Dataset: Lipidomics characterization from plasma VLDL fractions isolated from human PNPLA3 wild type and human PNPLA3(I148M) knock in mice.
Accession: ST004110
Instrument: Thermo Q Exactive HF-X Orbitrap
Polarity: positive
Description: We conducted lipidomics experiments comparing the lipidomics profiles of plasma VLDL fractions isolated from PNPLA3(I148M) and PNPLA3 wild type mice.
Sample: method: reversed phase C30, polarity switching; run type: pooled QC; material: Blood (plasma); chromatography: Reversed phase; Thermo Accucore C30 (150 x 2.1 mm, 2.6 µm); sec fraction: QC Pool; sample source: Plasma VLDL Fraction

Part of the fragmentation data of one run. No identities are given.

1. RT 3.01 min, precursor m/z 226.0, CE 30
55.9 ... 96
58.6 ... 88
60.5 ... 87
77.9 ... 84
87.9 ... 99
106.4 ... 87
106.8 ... 100
119.9 ... 84
131.1 ... 82
138.7 ... 96

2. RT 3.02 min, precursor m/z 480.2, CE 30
62.8 ... 55
65.3 ... 49
68.0 ... 60
126.4 ... 48
133.1 ... 50
225.5 ... 100
233.6 ... 50
301.5 ... 60
316.3 ... 57
335.4 ... 51

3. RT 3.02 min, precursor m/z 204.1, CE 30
57.0 ... 86
63.0 ... 92
64.8 ... 92
65.5 ... 92
91.5 ... 81
92.8 ... 88
98.3 ... 88
149.6 ... 100
150.4 ... 87
171.5 ... 90

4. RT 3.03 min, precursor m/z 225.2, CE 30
56.6 ... 86
63.0 ... 78
64.5 ... 80
81.5 ... 84
81.6 ... 91
97.3 ... 85
97.6 ... 74
99.5 ... 76
114.6 ... 90
214.7 ... 100

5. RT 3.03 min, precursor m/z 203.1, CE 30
53.1 ... 88
61.0 ... 100
61.8 ... 82
62.2 ... 86
65.8 ... 83
93.3 ... 81
97.9 ... 81
115.3 ... 82
171.0 ... 83
197.5 ... 85

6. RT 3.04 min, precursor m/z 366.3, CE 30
65.5 ... 19
68.1 ... 21
68.1 ... 21
102.1 ... 20
124.4 ... 19
188.0 ... 20
221.0 ... 100
301.5 ... 42
302.8 ... 18
309.5 ... 21

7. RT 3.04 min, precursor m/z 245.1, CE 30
56.8 ... 52
58.3 ... 59
62.9 ... 47
65.4 ... 45
65.4 ... 47
71.9 ... 48
83.0 ... 50
135.5 ... 50
180.2 ... 45
224.7 ... 100

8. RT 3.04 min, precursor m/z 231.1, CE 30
50.2 ... 63
62.9 ... 60
70.9 ... 68
70.9 ... 69
77.2 ... 78
147.5 ... 66
150.1 ... 63
168.1 ... 62
224.9 ... 97
224.9 ... 100

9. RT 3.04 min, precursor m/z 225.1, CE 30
60.4 ... 100
62.7 ... 87
62.8 ... 83
62.8 ... 82
65.3 ... 81
70.9 ... 90
119.3 ... 83
139.5 ... 90
190.6 ... 80
212.1 ... 84

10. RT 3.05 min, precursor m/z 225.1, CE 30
61.6 ... 50
63.4 ... 52
68.6 ... 52
69.2 ... 48
71.6 ... 54
73.8 ... 49
82.9 ... 50
138.7 ... 64
165.6 ... 48
224.9 ... 100

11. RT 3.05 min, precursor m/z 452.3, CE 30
65.5 ... 20
73.3 ... 16
83.6 ... 16
102.3 ... 18
159.1 ... 16
221.1 ... 100
238.7 ... 17
301.5 ... 30
357.0 ... 21
358.6 ... 16

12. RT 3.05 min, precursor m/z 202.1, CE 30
50.5 ... 88
55.9 ... 93
88.3 ... 93
111.1 ... 100
115.3 ... 100
120.2 ... 94
134.3 ... 89
141.1 ... 100
184.8 ... 87
186.7 ... 93

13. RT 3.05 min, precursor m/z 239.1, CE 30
57.4 ... 40
85.1 ... 42
87.1 ... 37
88.7 ... 36
102.7 ... 41
124.6 ... 39
185.3 ... 46
212.1 ... 37
224.5 ... 36
224.5 ... 100

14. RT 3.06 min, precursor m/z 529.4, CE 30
68.0 ... 42
74.0 ... 38
75.5 ... 36
80.7 ... 39
84.4 ... 34
93.4 ... 35
94.0 ... 35
160.6 ... 35
224.2 ... 100
305.1 ... 36

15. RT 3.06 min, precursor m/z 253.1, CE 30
65.4 ... 26
68.1 ... 27
73.9 ... 26
84.5 ... 29
92.3 ... 27
102.1 ... 27
123.3 ... 25
149.0 ... 27
186.1 ... 27
222.9 ... 100

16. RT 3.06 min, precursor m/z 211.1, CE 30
57.5 ... 86
63.4 ... 95
66.1 ... 91
74.9 ... 90
80.3 ... 82
94.1 ... 96
101.6 ... 95
120.4 ... 100
144.9 ... 99
155.0 ... 92

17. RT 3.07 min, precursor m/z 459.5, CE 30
62.8 ... 82
62.8 ... 74
77.2 ... 75
77.2 ... 74
80.7 ... 73
80.8 ... 73
163.1 ... 72
199.8 ... 78
225.2 ... 100
418.6 ... 75

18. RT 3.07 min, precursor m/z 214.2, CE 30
62.5 ... 95
70.8 ... 82
77.2 ... 84
77.3 ... 81
80.6 ... 77
96.1 ... 79
98.4 ... 80
102.1 ... 79
110.5 ... 87
207.4 ... 100

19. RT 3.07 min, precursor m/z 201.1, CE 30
50.7 ... 100
55.8 ... 83
57.3 ... 94
60.2 ... 83
98.4 ... 96
135.3 ... 79
137.2 ... 93

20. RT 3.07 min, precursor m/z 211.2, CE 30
66.0 ... 84
66.0 ... 80
66.7 ... 77
71.6 ... 82
89.8 ... 79
92.0 ... 79
96.4 ... 75
133.5 ... 74
157.0 ... 84
174.6 ... 100

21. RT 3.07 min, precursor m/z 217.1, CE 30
50.9 ... 89
64.7 ... 91
78.0 ... 92
81.4 ... 96
92.8 ... 86
96.5 ... 98
114.5 ... 99
118.0 ... 90
172.3 ... 88
206.0 ... 100

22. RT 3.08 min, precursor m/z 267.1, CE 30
67.3 ... 44
68.0 ... 44
68.0 ... 48
69.3 ... 43
102.1 ... 44
111.8 ... 43
159.7 ... 43
175.2 ... 42
219.1 ... 45
225.1 ... 100

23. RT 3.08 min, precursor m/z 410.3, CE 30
58.4 ... 26
63.4 ... 31
63.4 ... 27
71.7 ... 25
159.2 ... 33
221.9 ... 100
237.3 ... 24
272.6 ... 27
301.5 ... 27
408.1 ... 32

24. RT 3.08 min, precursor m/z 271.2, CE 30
62.9 ... 31
68.1 ... 41
71.1 ... 33
74.0 ... 38
74.0 ... 35
78.6 ... 30
84.4 ... 35
174.6 ... 36
222.4 ... 60
222.4 ... 100

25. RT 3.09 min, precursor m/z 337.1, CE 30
59.0 ... 17
66.9 ... 18
77.1 ... 18
79.1 ... 17
178.4 ... 16
181.6 ... 17
220.7 ... 33
220.8 ... 100
257.9 ... 17
301.5 ... 32

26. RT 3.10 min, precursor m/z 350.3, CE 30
55.8 ... 38
61.7 ... 37
68.8 ... 37
204.3 ... 42
221.2 ... 46
221.2 ... 42
221.3 ... 45
222.5 ... 38
222.5 ... 100
222.6 ... 74

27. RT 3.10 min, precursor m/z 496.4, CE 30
62.1 ... 29
68.2 ... 25
71.1 ... 28
74.2 ... 24
80.3 ... 21
104.1 ... 40
127.4 ... 21
148.4 ... 22
153.3 ... 21
222.8 ... 100

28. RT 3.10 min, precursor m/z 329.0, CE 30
60.3 ... 18
63.0 ... 20
68.2 ... 21
80.6 ... 18
152.2 ... 20
221.8 ... 100
247.1 ... 18
301.5 ... 22
326.4 ... 19
328.8 ... 19

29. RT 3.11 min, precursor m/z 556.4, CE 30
62.8 ... 43
62.9 ... 44
62.9 ... 44
68.1 ... 34
68.1 ... 37
71.0 ... 36
145.7 ... 38
180.9 ... 35
211.2 ... 38
223.8 ... 100

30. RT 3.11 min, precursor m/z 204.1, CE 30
68.4 ... 85
71.3 ... 95
75.4 ... 87
84.9 ... 90
85.5 ... 100
85.8 ... 83
89.2 ... 90
134.0 ... 90
163.8 ... 91
165.6 ... 83
